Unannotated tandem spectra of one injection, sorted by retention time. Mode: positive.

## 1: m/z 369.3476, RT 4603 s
135.1470  343,
147.1347  318,
161.1506  474,
189.1008  302,
203.1154  447,
233.1671  562,
243.1853  1000,
257.2004  521,
259.2156  450,
273.2752  417,
287.2532  698,
309.1370  438,
327.1658  807,
351.2313  964

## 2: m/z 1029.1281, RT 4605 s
311.3211  140,
389.0473  160,
390.0721  286,
656.9553  156,
867.2040  153,
882.3698  155,
949.0762  130,
970.7758  173,
982.5393  128,
996.7543  133,
1010.4594  344,
1011.1902  224,
1012.1045  1000,
1012.9513  159

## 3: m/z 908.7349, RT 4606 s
184.0171  792,
607.6675  275,
625.6703  207,
626.6429  134,
663.7709  120,
723.4148  207,
797.0387  108,
822.8152  116,
848.5923  437,
849.8199  1000,
850.8951  162,
890.3901  272,
891.1945  272,
892.0731  166

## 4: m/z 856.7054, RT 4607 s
183.9877  1000,
592.5365  23,
838.8412  27

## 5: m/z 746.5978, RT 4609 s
184.0108  1000,
547.3207  94,
605.6207  260,
703.6434  21,
727.8765  28,
728.6472  42,
729.6512  67

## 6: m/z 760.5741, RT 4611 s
184.0242  1000,
280.9987  39,
391.4221  29,
431.0957  28,
503.2403  32,
504.3144  28,
505.2156  76,
547.4247  62,
619.6590  31,
700.5518  46,
702.1846  39,
742.0282  47,
742.7845  81,
743.5593  91

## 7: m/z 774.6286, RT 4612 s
183.9581  1000,
184.9171  29,
518.4463  24,
633.5677  26,
709.6692  25,
731.5160  54,
732.3221  36,
756.7825  80,
757.5681  34,
765.5316  37,
771.2877  22

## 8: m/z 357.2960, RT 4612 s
95.0846  73,
109.0995  75,
115.0375  1000,
121.0997  51,
133.0477  121,
135.1402  43,
152.8528  39,
209.8515  47,
266.9966  44,
272.9101  62,
287.0029  241,
314.9219  85,
332.9304  188,
339.2333  77

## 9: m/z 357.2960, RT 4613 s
113.0422  94,
115.0356  335,
133.0383  241,
227.2122  149,
245.2005  1000,
283.2872  86,
285.2004  84,
297.0563  193,
300.1561  71,
313.2184  76,
315.1505  172,
339.2116  685,
340.2377  194,
348.7517  85

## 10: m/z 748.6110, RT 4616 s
183.9989  1000,
185.0449  75,
364.2318  146,
385.2474  54,
493.4668  20,
510.4921  25,
563.6279  26,
607.8362  64,
688.0240  22,
688.6960  24,
691.0242  26,
729.8346  24,
730.6165  87,
731.6720  42

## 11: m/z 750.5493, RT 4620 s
183.9885  1000,
185.0020  177,
186.1029  58,
364.2274  658,
387.3420  203,
390.3458  536,
609.5870  85,
690.8464  143,
692.0923  331,
692.9702  56,
721.4141  63,
732.3500  502,
733.2805  180,
740.9772  56

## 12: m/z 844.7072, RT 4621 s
183.9896  1000,
547.4261  38,
720.7557  71,
721.8027  37,
747.0985  42,
783.8525  78,
785.2961  143,
785.8987  43,
813.0352  77,
818.8290  38,
820.0916  40,
825.9818  81,
826.8771  138,
827.7081  95

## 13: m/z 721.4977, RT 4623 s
184.0338  1000,
185.1028  79,
561.5027  26,
581.6207  31,
595.4734  40,
661.3948  98,
662.5964  55,
663.4320  28,
685.3397  42,
686.4048  27,
702.8829  63,
703.6664  203,
704.6698  53,
712.7529  47

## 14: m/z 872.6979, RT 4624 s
183.9570  1000,
575.7189  42,
577.6511  47,
640.2709  54,
690.5847  51,
811.2236  46,
812.9973  70,
813.8835  58,
814.6914  66,
836.0494  83,
838.0675  60,
854.5312  256,
855.7965  367,
863.5328  77

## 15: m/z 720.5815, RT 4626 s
184.0040  1000,
579.5868  27,
594.4921  30,
660.2333  43,
684.2358  23,
684.9734  24,
685.9502  29,
701.9694  61,
702.6587  140,
703.5548  57

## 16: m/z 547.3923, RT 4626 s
109.0998  26,
121.0634  28,
123.1159  23,
133.0841  104,
165.0884  22,
193.0102  121,
248.2070  20,
263.0152  89,
292.2324  48,
305.1341  1000

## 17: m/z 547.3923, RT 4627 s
193.0114  29,
305.1110  1000,
323.0898  252,
417.2277  92,
433.9210  24,
435.2570  573,
487.2353  62,
488.4142  39,
489.2248  83,
524.8560  24,
528.4117  73,
529.4558  337,
530.4212  394,
538.8048  30

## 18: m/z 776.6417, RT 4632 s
184.0106  1000,
185.1396  87,
311.2424  38,
390.3743  64,
392.3436  72,
538.5555  45,
591.4554  300,
592.4426  53,
663.4652  64,
733.7809  101,
734.6116  73,
740.9451  53,
758.7996  220,
767.7009  54

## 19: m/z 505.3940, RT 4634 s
283.0963  81,
418.2624  66,
429.3080  115,
431.3560  102,
444.4448  65,
445.3214  218,
446.0932  193,
447.3161  417,
477.4263  77,
487.4536  1000,
488.3763  685,
496.0240  182,
496.8435  154,
497.5282  136

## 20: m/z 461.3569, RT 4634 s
95.0850  82,
109.0996  128,
123.1155  97,
133.0981  71,
135.0796  93,
137.9988  224,
149.0213  640,
161.9991  108,
179.0247  273,
222.9736  1000,
223.9756  275,
224.9752  180,
403.2238  88,
459.1823  131

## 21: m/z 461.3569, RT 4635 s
141.1706  385,
155.1386  492,
289.0394  584,
303.1486  403,
305.2505  125,
307.1949  258,
321.2055  293,
381.2590  125,
401.1882  547,
403.2234  549,
405.2854  176,
443.3595  1000,
444.3493  426,
452.1630  400

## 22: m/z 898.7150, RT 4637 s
183.9982  942,
492.5101  73,
493.5285  86,
601.6444  301,
786.8807  187,
813.5690  90,
838.9207  159,
839.8796  206,
863.9790  126,
866.4581  86,
867.5222  136,
880.0897  168,
880.8624  263,
881.8779  1000

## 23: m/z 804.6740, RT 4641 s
183.9752  1000,
185.2202  31,
591.4487  41,
632.7529  21,
745.5742  29,
746.5819  22,
761.5374  28,
772.2035  21,
786.7561  77,
787.6960  40

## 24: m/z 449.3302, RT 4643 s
179.0590  103,
290.2313  256,
291.1423  163,
309.2059  64,
319.2801  67,
340.8158  64,
385.4360  72,
389.1529  564,
390.8494  390,
403.2610  123,
421.3318  109,
426.1795  84,
431.3600  1000,
432.2804  275

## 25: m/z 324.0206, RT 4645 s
236.0737  32,
263.9949  1000,
264.9454  382,
266.0266  48,
278.2975  30,
282.1191  43,
288.2118  23,
305.2399  90,
306.2660  233,
307.1613  57

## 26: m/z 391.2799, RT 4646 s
113.1072  245,
148.9429  888,
166.9471  186,
261.0667  190,
279.0869  1000,
373.3711  46

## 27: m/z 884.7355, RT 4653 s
183.9717  1000,
184.9178  41,
508.5496  30,
773.1501  38,
799.5637  26,
800.9148  23,
822.6931  22,
824.7412  38,
826.1664  38,
842.9701  24,
849.9263  41,
865.7760  55,
866.7744  112,
867.6719  58

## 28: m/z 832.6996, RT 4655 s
184.0095  1000,
185.0238  128,
186.0819  62,
354.9908  110,
577.1078  28,
594.6447  25,
691.8759  35,
773.5493  59,
774.5082  37,
789.4272  20,
814.8406  85,
815.8168  72,
826.0272  34

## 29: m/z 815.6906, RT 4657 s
183.9545  1000,
309.2627  70,
489.1670  67,
559.0356  119,
559.6490  76,
660.7946  73,
667.6023  71,
722.8820  64,
753.5574  75,
756.5503  97,
757.5233  72,
782.4678  99,
797.7142  393,
798.6759  144

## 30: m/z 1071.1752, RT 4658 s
390.0974  715,
450.1538  568,
483.5820  488,
728.7355  758,
947.6345  496,
958.9507  1000,
992.0139  457,
1003.1570  473,
1010.8773  511,
1025.2786  741,
1030.1229  526,
1031.4149  607,
1035.9414  555,
1053.0183  660

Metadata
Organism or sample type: Homo sapiens
Acquired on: LTQ Orbitrap Velos
Study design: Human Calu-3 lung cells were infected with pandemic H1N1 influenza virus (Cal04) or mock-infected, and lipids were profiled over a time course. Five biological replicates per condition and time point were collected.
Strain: Calu-3
Material: cultured lung cells, lipid extract
Method: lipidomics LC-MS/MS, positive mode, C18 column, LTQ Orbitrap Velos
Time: 7 h
Extract: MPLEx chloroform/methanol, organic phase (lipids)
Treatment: mock infection
Study: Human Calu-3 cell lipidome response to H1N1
